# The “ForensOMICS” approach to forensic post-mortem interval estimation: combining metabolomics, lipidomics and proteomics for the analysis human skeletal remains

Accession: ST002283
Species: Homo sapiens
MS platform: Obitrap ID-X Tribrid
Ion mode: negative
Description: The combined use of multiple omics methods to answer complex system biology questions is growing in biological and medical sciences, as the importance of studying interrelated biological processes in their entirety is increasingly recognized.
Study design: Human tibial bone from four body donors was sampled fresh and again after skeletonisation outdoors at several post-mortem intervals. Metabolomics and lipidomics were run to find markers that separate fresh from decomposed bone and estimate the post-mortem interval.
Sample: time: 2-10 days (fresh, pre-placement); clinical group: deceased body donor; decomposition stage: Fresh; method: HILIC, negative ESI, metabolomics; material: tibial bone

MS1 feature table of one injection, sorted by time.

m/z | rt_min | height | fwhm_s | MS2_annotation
949.694 | 6.81 | 4.4e5 | 11 |
810.616 | 6.81 | 2.4e5 | 7 |
744.561 | 6.82 | 6.7e5 | 5 | C41H78NO10-
749.579 | 6.84 | 5.8e6 | 6 |
805.618 | 6.84 | 3.3e6 | 6 |
731.545 | 6.84 | 1.3e6 | 5 |
817.567 | 6.84 | 6.5e5 | 6 | C41H83N2NaO10P-
809.612 | 6.84 | 4.8e5 | 6 |
873.605 | 6.84 | 2.9e5 | 6 |
843.633 | 6.86 | 9.6e5 | 6 |
864.659 | 6.87 | 2.6e5 | 8 |
580.492 | 6.88 | 4.2e6 | 6 | C35H66NO5-
570.464 | 6.88 | 1.0e6 | 5 |
759.576 | 6.88 | 8.1e5 | 10 |
597.483 | 6.88 | 7.4e5 | 6 |
694.470 | 6.88 | 4.8e5 | 5 |
835.627 | 6.89 | 9.7e5 | 8 |
572.462 | 6.89 | 3.0e5 | 6 |
693.529 | 6.89 | 2.5e5 | 8 |
831.633 | 6.90 | 1.4e6 | 6 |
861.643 | 6.94 | 5.1e5 | 11 |
1025.249 | 6.95 | 8.2e5 | 5 |
761.579 | 6.99 | 2.7e6 | 6 |
793.617 | 6.99 | 1.8e6 | 12 |
781.615 | 6.99 | 4.1e5 | 6 |
829.568 | 6.99 | 3.8e5 | 5 |
949.694 | 7.02 | 5.5e5 | 13 |
807.632 | 7.05 | 2.6e6 | 6 |
779.601 | 7.05 | 1.0e6 | 6 |
785.591 | 7.05 | 4.3e5 | 6 |
667.513 | 7.05 | 2.7e5 | 5 |
837.642 | 7.06 | 5.2e5 | 7 |
805.618 | 7.10 | 2.5e6 | 7 |
834.651 | 7.10 | 7.5e5 | 7 |
873.605 | 7.10 | 3.1e5 | 6 |
863.658 | 7.11 | 5.0e5 | 8 |
833.647 | 7.13 | 1.4e6 | 7 |
693.529 | 7.14 | 1.3e6 | 6 |
367.242 | 7.14 | 1.2e6 | 6 |
394.261 | 7.14 | 7.2e5 | 8 |
707.544 | 7.14 | 5.5e5 | 6 |
864.662 | 7.14 | 3.2e5 | 8 |
909.663 | 7.14 | 2.8e5 | 27 |
971.691 | 7.14 | 2.5e5 | 6 |
996.699 | 7.14 | 2.3e5 | 9 |
819.633 | 7.15 | 3.8e6 | 6 |
831.633 | 7.15 | 1.9e6 | 5 |
979.703 | 7.15 | 6.9e5 | 17 |
975.710 | 7.15 | 6.8e5 | 11 |
982.722 | 7.15 | 4.5e5 | 40 |
887.620 | 7.15 | 4.4e5 | 6 |
953.679 | 7.15 | 4.3e5 | 7 |
1006.722 | 7.15 | 4.1e5 | 15 |
955.694 | 7.15 | 3.2e5 | 7 |
416.282 | 7.15 | 3.1e5 | 8 |
973.698 | 7.15 | 2.8e5 | 6 |
1039.761 | 7.15 | 2.7e5 | 18 |
699.539 | 7.15 | 2.6e5 | 5 |
999.728 | 7.16 | 8.6e5 | 5 |
983.733 | 7.16 | 5.3e5 | 37 |
952.670 | 7.16 | 3.3e5 | 7 |
925.652 | 7.16 | 2.9e5 | 6 |
899.623 | 7.16 | 2.7e5 | 5 |
935.679 | 7.17 | 9.6e5 | 15 |
951.667 | 7.17 | 3.4e5 | 7 |
733.560 | 7.20 | 9.8e5 | 7 |
845.648 | 7.21 | 1.6e6 | 7 |
961.695 | 7.24 | 1.5e6 | 19 |
919.685 | 7.24 | 3.7e5 | 23 |
781.616 | 7.24 | 2.9e5 | 5 |
489.393 | 7.25 | 2.6e5 | 6 |
568.492 | 7.27 | 3.2e6 | 5 | C34H66NO5-
558.464 | 7.27 | 8.4e5 | 5 |
585.482 | 7.27 | 5.1e5 | 6 |
682.469 | 7.27 | 4.1e5 | 5 |
683.544 | 7.27 | 2.5e5 | 7 |
777.586 | 7.30 | 2.3e5 | 7 |
807.632 | 7.31 | 2.0e6 | 6 |
607.456 | 7.31 | 4.1e5 | 6 |
779.601 | 7.31 | 4.0e5 | 6 |
588.474 | 7.31 | 2.6e5 | 5 |
598.503 | 7.32 | 6.4e5 | 5 |
695.543 | 7.32 | 4.4e5 | 6 |
809.611 | 7.33 | 2.6e5 | 5 |
833.648 | 7.33 | 1.6e6 | 6 |
719.544 | 7.33 | 9.4e5 | 6 |
681.529 | 7.34 | 2.9e5 | 6 |
788.578 | 7.35 | 3.6e5 | 5 |
946.703 | 7.36 | 3.7e5 | 27 |
987.710 | 7.37 | 1.2e6 | 19 |
759.575 | 7.37 | 5.6e5 | 6 |
721.560 | 7.38 | 1.7e6 | 6 |
709.560 | 7.38 | 1.3e6 | 6 |
755.565 | 7.38 | 2.8e5 | 5 |
767.565 | 7.38 | 2.7e5 | 8 |
819.632 | 7.40 | 2.4e6 | 8 |
846.544 | 7.40 | 7.5e5 | 5 |
887.619 | 7.40 | 3.3e5 | 6 |
778.558 | 7.41 | 7.2e6 | 6 |
845.648 | 7.44 | 2.0e6 | 8 |
747.575 | 7.44 | 1.7e6 | 8 |
775.595 | 7.46 | 1.1e7 | 5 |
843.581 | 7.46 | 1.2e6 | 6 | C43H85N2NaO10P-
781.580 | 7.46 | 9.6e5 | 5 |
945.699 | 7.46 | 5.9e5 | 27 |
765.568 | 7.46 | 2.6e5 | 5 |
793.581 | 7.46 | 2.4e5 | 8 |
804.573 | 7.47 | 1.2e7 | 6 |
911.569 | 7.47 | 2.6e5 | 6 |
872.560 | 7.48 | 1.2e6 | 6 |
940.547 | 7.48 | 2.9e5 | 6 |
794.545 | 7.48 | 2.3e5 | 7 |
854.589 | 7.50 | 4.0e5 | 6 | PC 38:4, C46H84NO8P [M+HCOO]-
781.544 | 7.50 | 2.8e5 | 6 |
681.529 | 7.51 | 4.1e5 | 6 |
917.706 | 7.52 | 2.6e5 | 7 |
971.714 | 7.53 | 4.8e5 | 25 |
709.559 | 7.55 | 2.2e6 | 6 |
755.565 | 7.55 | 4.2e5 | 5 |
807.559 | 7.55 | 2.4e5 | 10 |
707.544 | 7.57 | 3.8e6 | 5 |
801.610 | 7.57 | 9.5e5 | 6 | SM 38:2;O2, C43H85N2O6P [M+HCOO]-
753.549 | 7.57 | 3.6e5 | 6 | C43H77O10-
827.626 | 7.57 | 3.1e5 | 6 | SM 40:3;O2, C45H87N2O6P [M+HCOO]-
775.531 | 7.57 | 3.2e5 | 5 |
835.591 | 7.57 | 2.5e5 | 6 |
1099.268 | 7.59 | 8.5e5 | 5 |
773.591 | 7.59 | 7.8e5 | 7 |
735.575 | 7.60 | 9.7e6 | 6 |
781.581 | 7.60 | 1.5e6 | 5 |
803.562 | 7.60 | 7.4e5 | 5 |
915.652 | 7.60 | 2.6e5 | 9 |
911.678 | 7.61 | 3.3e5 | 38 |
733.560 | 7.62 | 3.6e6 | 6 |
779.564 | 7.62 | 3.1e5 | 5 |
367.242 | 7.62 | 2.3e5 | 12 |
801.547 | 7.63 | 2.7e5 | 6 |
853.640 | 7.63 | 2.4e5 | 11 | C48H90N2O8P-
761.591 | 7.65 | 1.1e7 | 8 |
830.588 | 7.65 | 2.8e6 | 6 |
807.596 | 7.65 | 1.4e6 | 7 |
829.578 | 7.65 | 8.6e5 | 6 |
898.574 | 7.66 | 3.7e5 | 6 |
819.633 | 7.67 | 5.9e5 | 5 |
833.575 | 7.67 | 3.0e5 | 6 |
933.701 | 7.68 | 3.0e5 | 12 |
721.560 | 7.69 | 3.0e5 | 6 |
833.649 | 7.70 | 4.6e5 | 6 |
937.694 | 7.71 | 1.3e6 | 23 |
536.502 | 7.73 | 5.8e5 | 5 |
582.508 | 7.74 | 6.3e7 | 5 | C35H68NO5-
572.480 | 7.74 | 7.8e6 | 6 |
599.498 | 7.74 | 4.1e6 | 6 |
696.485 | 7.74 | 2.5e6 | 7 |
650.495 | 7.74 | 1.8e6 | 6 |
621.519 | 7.74 | 8.3e5 | 6 |
1109.989 | 7.74 | 6.9e5 | 5 |
676.517 | 7.74 | 3.0e5 | 7 |
1120.018 | 7.75 | 7.3e5 | 5 |
935.716 | 7.75 | 2.9e5 | 9 |
777.610 | 7.77 | 1.3e6 | 5 | SM 36:0;O2, C41H85N2O6P [M+HCOO]-
855.594 | 7.80 | 4.2e5 | 6 |
787.606 | 7.82 | 5.3e6 | 6 |
833.612 | 7.82 | 7.0e5 | 5 |
608.524 | 7.83 | 1.6e6 | 6 | C37H70NO5-
721.560 | 7.83 | 7.4e5 | 6 |
723.574 | 7.83 | 3.5e5 | 5 |
598.495 | 7.84 | 3.2e5 | 5 |
1031.697 | 7.86 | 3.7e5 | 15 |
762.562 | 7.86 | 2.7e5 | 5 |
953.685 | 7.87 | 5.1e5 | 10 |
709.560 | 7.87 | 3.7e5 | 5 |
747.575 | 7.87 | 6.4e5 | 5 |
763.572 | 7.87 | 4.4e5 | 8 |
995.700 | 7.87 | 3.3e5 | 33 |
749.590 | 7.88 | 9.6e5 | 6 |
979.702 | 7.88 | 7.5e5 | 24 |
837.607 | 7.88 | 5.7e5 | 6 |
836.662 | 7.88 | 4.5e5 | 6 |
835.662 | 7.89 | 4.8e5 | 5 |
735.576 | 7.90 | 2.8e6 | 5 |
807.629 | 7.90 | 2.5e5 | 7 |
790.615 | 7.90 | 2.4e5 | 10 |
963.710 | 7.91 | 5.0e6 | 17 |
980.704 | 7.91 | 5.4e5 | 22 |
781.581 | 7.91 | 4.2e5 | 5 |
833.648 | 7.92 | 3.2e5 | 5 |
1032.700 | 7.92 | 2.7e5 | 14 |
803.562 | 7.92 | 2.6e5 | 5 |
989.725 | 7.96 | 7.1e6 | 15 |
895.684 | 7.96 | 6.0e5 | 19 |
1057.712 | 7.96 | 5.2e5 | 14 |
841.640 | 7.96 | 2.4e5 | 5 | C47H90N2O8P-
764.577 | 7.97 | 8.1e5 | 7 |
709.560 | 8.00 | 2.3e5 | 5 |
921.699 | 8.01 | 1.2e6 | 21 |
790.594 | 8.01 | 1.0e6 | 6 |
847.663 | 8.01 | 5.5e5 | 5 |
863.621 | 8.01 | 4.7e5 | 19 |
596.524 | 8.01 | 3.4e5 | 5 |
893.668 | 8.01 | 2.9e5 | 24 |
909.662 | 8.01 | 2.5e5 | 30 |
584.524 | 8.03 | 3.5e6 | 5 |
574.495 | 8.04 | 5.1e5 | 5 |
601.514 | 8.04 | 3.2e5 | 5 |
698.501 | 8.04 | 2.4e5 | 5 |
735.575 | 8.05 | 1.9e6 | 5 |
781.580 | 8.05 | 3.5e5 | 6 |
721.560 | 8.05 | 2.5e5 | 6 |
723.575 | 8.06 | 5.5e5 | 6 | C43H80O8 [M-H]-
889.637 | 8.06 | 5.3e5 | 7 |
1006.722 | 8.06 | 3.1e5 | 69 |
581.524 | 8.06 | 2.5e5 | 5 |
795.559 | 8.07 | 3.7e5 | 5 |
809.575 | 8.07 | 3.7e5 | 6 |
836.662 | 8.07 | 3.0e5 | 8 |
959.678 | 8.08 | 2.4e5 | 17 |
761.591 | 8.09 | 1.9e6 | 6 |
807.596 | 8.09 | 2.8e5 | 5 |
835.663 | 8.11 | 2.9e5 | 5 |
749.591 | 8.12 | 3.7e6 | 6 | C45H81O8-
817.578 | 8.12 | 2.8e5 | 6 |
973.730 | 8.13 | 2.8e6 | 18 |
939.710 | 8.13 | 1.8e6 | 12 |
919.684 | 8.13 | 7.2e5 | 16 |
935.677 | 8.13 | 5.1e5 | 26 |
1045.714 | 8.13 | 2.3e5 | 39 |
947.715 | 8.14 | 2.5e6 | 20 |
1173.286 | 8.14 | 7.0e5 | 4 |
613.514 | 8.16 | 2.5e5 | 5 |
811.587 | 8.16 | 2.3e5 | 13 |
596.524 | 8.17 | 2.5e6 | 5 | Cer 35:1;O2, C35H69NO3 [M+HCOO]-
586.495 | 8.17 | 3.8e5 | 5 |
837.607 | 8.21 | 1.3e6 | 6 |
491.358 | 8.21 | 7.1e6 | 283 |
723.576 | 8.21 | 5.4e5 | 5 |
763.573 | 8.21 | 5.1e5 | 17 |
801.622 | 8.21 | 4.0e5 | 7 |
641.374 | 8.21 | 3.5e5 | 137 |
731.439 | 8.21 | 3.3e5 | 89 |
931.721 | 8.21 | 3.2e5 | 16 |
584.523 | 8.21 | 2.4e5 | 5 |
847.664 | 8.22 | 4.0e5 | 6 |
892.654 | 8.22 | 2.9e5 | 6 |
957.735 | 8.24 | 3.5e5 | 7 |
891.654 | 8.24 | 2.9e5 | 7 |
749.591 | 8.24 | 4.1e6 | 6 | C45H81O8-
806.588 | 8.24 | 1.2e6 | 5 |
817.578 | 8.24 | 3.3e5 | 5 | C46H82NaO10-
805.578 | 8.24 | 3.0e5 | 5 |
737.591 | 8.25 | 4.1e6 | 5 |
783.596 | 8.25 | 9.0e5 | 5 |
795.596 | 8.25 | 8.3e5 | 6 |
809.575 | 8.26 | 8.0e5 | 5 |
821.612 | 8.27 | 6.6e5 | 7 |
843.594 | 8.28 | 2.5e5 | 6 |
775.607 | 8.29 | 3.7e6 | 6 |
917.669 | 8.29 | 9.9e5 | 7 |
835.591 | 8.29 | 6.6e5 | 5 |
763.607 | 8.30 | 2.9e7 | 5 |
809.612 | 8.30 | 5.8e6 | 5 | C47H85O10-
832.603 | 8.30 | 3.2e6 | 6 |
831.594 | 8.30 | 1.6e6 | 6 |
735.576 | 8.30 | 1.2e6 | 5 |
799.584 | 8.30 | 4.1e5 | 5 |
900.588 | 8.30 | 3.6e5 | 5 |
899.581 | 8.30 | 3.1e5 | 6 |
893.564 | 8.30 | 2.9e5 | 6 |
803.626 | 8.31 | 4.9e6 | 6 | C44H88N2O8P-
871.612 | 8.31 | 4.3e5 | 6 | C45H89N2NaO10P-
1095.880 | 8.31 | 3.4e5 | 5 |
955.701 | 8.32 | 3.7e5 | 29 |
965.726 | 8.33 | 5.4e6 | 20 |
943.684 | 8.33 | 1.1e6 | 19 |
473.398 | 8.33 | 3.2e5 | 5 | C31H53O3-
855.656 | 8.34 | 5.0e6 | 6 | C47H91N2O6P [M+HCOO]-
923.644 | 8.34 | 4.9e5 | 6 |
837.635 | 8.34 | 4.7e5 | 4 |
991.741 | 8.36 | 5.4e6 | 19 |
1059.729 | 8.36 | 3.5e5 | 11 |
1033.713 | 8.36 | 3.1e5 | 17 |
829.642 | 8.39 | 3.5e6 | 6 | C46H90N2O8P-
917.706 | 8.39 | 5.2e5 | 5 |
897.628 | 8.39 | 3.8e5 | 5 |
839.621 | 8.39 | 3.4e5 | 7 |
783.597 | 8.40 | 6.7e5 | 6 |
1017.757 | 8.40 | 3.8e5 | 21 |
737.591 | 8.41 | 3.2e6 | 5 |
837.606 | 8.41 | 5.6e5 | 5 |
815.638 | 8.41 | 5.5e5 | 8 |
877.659 | 8.41 | 2.3e5 | 29 |
865.638 | 8.41 | 1.4e6 | 6 |
878.664 | 8.41 | 2.5e5 | 11 |
763.607 | 8.43 | 2.6e7 | 6 |
809.612 | 8.43 | 5.0e6 | 6 | C47H85O10-
831.594 | 8.43 | 1.7e6 | 6 |
969.699 | 8.43 | 1.1e6 | 7 |
863.622 | 8.43 | 5.1e5 | 7 |
799.584 | 8.43 | 3.9e5 | 5 |
899.581 | 8.43 | 2.9e5 | 6 |
893.564 | 8.43 | 2.4e5 | 6 |
1095.880 | 8.44 | 2.4e5 | 6 |
825.601 | 8.47 | 3.8e5 | 6 |
919.580 | 8.47 | 2.5e5 | 6 |
789.623 | 8.48 | 2.3e7 | 6 | C48H85O8-
835.627 | 8.48 | 3.5e6 | 6 |
857.609 | 8.48 | 1.5e6 | 6 |
982.722 | 8.48 | 6.5e5 | 29 |
851.622 | 8.48 | 4.0e5 | 6 |
925.597 | 8.48 | 3.0e5 | 6 |
808.628 | 8.51 | 5.3e5 | 5 |
877.640 | 8.52 | 3.4e5 | 4 |
913.692 | 8.52 | 3.1e5 | 17 |
981.719 | 8.53 | 1.1e6 | 23 |
940.712 | 8.53 | 8.8e5 | 17 |
917.706 | 8.53 | 3.3e5 | 5 |
594.545 | 8.54 | 3.9e5 | 5 |
933.737 | 8.55 | 3.7e5 | 26 |
834.644 | 8.55 | 3.6e5 | 5 |
1007.735 | 8.56 | 7.1e5 | 33 |
610.539 | 8.57 | 9.7e6 | 5 | C37H72NO5-
600.511 | 8.57 | 1.0e6 | 6 |
627.529 | 8.57 | 5.9e5 | 5 |
943.723 | 8.57 | 2.7e5 | 6 |
678.527 | 8.57 | 2.5e5 | 5 |
724.517 | 8.58 | 3.0e5 | 5 |
959.752 | 8.59 | 3.3e5 | 18 |
865.638 | 8.61 | 1.5e6 | 6 | C47H91N2NaO8P-
1005.719 | 8.61 | 4.6e5 | 62 |
911.678 | 8.62 | 2.7e5 | 26 |
891.654 | 8.63 | 1.5e6 | 5 |
743.581 | 8.63 | 9.3e5 | 13 |
897.700 | 8.63 | 7.7e5 | 6 |
950.735 | 8.64 | 3.2e6 | 20 |
976.750 | 8.64 | 2.0e6 | 27 |
843.657 | 8.64 | 1.6e6 | 5 | SM 41:2;O2, C46H91N2O6P [M+HCOO]-
1008.738 | 8.64 | 4.5e5 | 36 |
1047.731 | 8.64 | 4.3e5 | 35 |
1021.715 | 8.64 | 4.1e5 | 47 |
895.684 | 8.64 | 2.7e5 | 29 |
1032.739 | 8.64 | 2.6e5 | 40 |
684.423 | 8.64 | 2.5e5 | 106 |
967.741 | 8.64 | 4.3e6 | 12 |
923.716 | 8.64 | 3.6e6 | 8 |
937.694 | 8.64 | 1.2e6 | 21 |
662.571 | 8.64 | 3.4e5 | 6 |
1035.728 | 8.64 | 3.0e5 | 11 |
957.711 | 8.64 | 2.8e5 | 12 |
751.606 | 8.64 | 2.6e5 | 6 |
636.555 | 8.65 | 1.1e6 | 6 | C39H74NO5-
803.638 | 8.65 | 4.3e5 | 7 |
1178.775 | 8.65 | 2.7e5 | 5 |
808.627 | 8.67 | 3.6e5 | 6 |
777.623 | 8.68 | 7.4e5 | 9 |
1017.715 | 8.68 | 2.8e5 | 13 |
949.730 | 8.69 | 5.3e6 | 20 |
951.743 | 8.69 | 1.8e6 | 24 |
921.700 | 8.69 | 1.2e6 | 24 |
817.642 | 8.69 | 1.2e6 | 6 | C45H90N2O8P-
1003.705 | 8.69 | 3.9e5 | 28 |
834.644 | 8.69 | 3.6e5 | 5 |
1152.759 | 8.70 | 3.8e5 | 6 | C59H110NO20-
688.586 | 8.70 | 3.0e5 | 8 |
987.710 | 8.71 | 1.0e6 | 26 |
961.695 | 8.71 | 9.8e5 | 25 |
1029.720 | 8.71 | 4.0e5 | 51 |
975.746 | 8.76 | 3.2e6 | 27 |
963.710 | 8.76 | 2.6e6 | 27 |
952.749 | 8.76 | 9.0e5 | 23 |
919.686 | 8.76 | 7.5e5 | 17 |
730.437 | 8.76 | 5.8e5 | 131 |
683.421 | 8.76 | 4.8e5 | 107 |
1031.735 | 8.76 | 4.2e5 | 42 |
1016.744 | 8.76 | 3.1e5 | 21 |
837.608 | 8.79 | 4.3e5 | 6 |
1049.745 | 8.79 | 2.8e5 | 43 |
945.700 | 8.79 | 3.6e6 | 7 |
1043.733 | 8.79 | 2.4e5 | 9 |
947.715 | 8.80 | 3.4e6 | 25 |
989.725 | 8.80 | 2.0e6 | 40 |
791.638 | 8.81 | 6.9e5 | 5 |
612.555 | 8.82 | 6.8e5 | 5 |
935.753 | 8.83 | 2.5e5 | 9 |
973.730 | 8.84 | 2.7e6 | 24 | C58H101O11-
1033.750 | 8.84 | 3.2e5 | 32 |
961.767 | 8.84 | 3.1e5 | 10 |
817.653 | 8.85 | 7.3e5 | 5 |
849.643 | 8.85 | 4.1e5 | 25 |
1016.725 | 8.87 | 8.2e5 | 6 | C55H102NO15-
609.555 | 8.87 | 4.6e5 | 5 |
875.659 | 8.87 | 2.5e5 | 15 |
839.620 | 8.88 | 2.5e5 | 15 |
777.622 | 8.89 | 7.2e5 | 6 |
823.627 | 8.89 | 4.5e5 | 8 |
1013.725 | 8.89 | 3.4e5 | 53 |
984.738 | 8.91 | 5.3e5 | 25 |
920.690 | 8.91 | 4.8e5 | 16 |
378.917 | 8.91 | 2.8e5 | 28 |
996.718 | 8.91 | 2.6e5 | 18 |
624.555 | 8.95 | 4.6e5 | 6 | C38H74NO5-
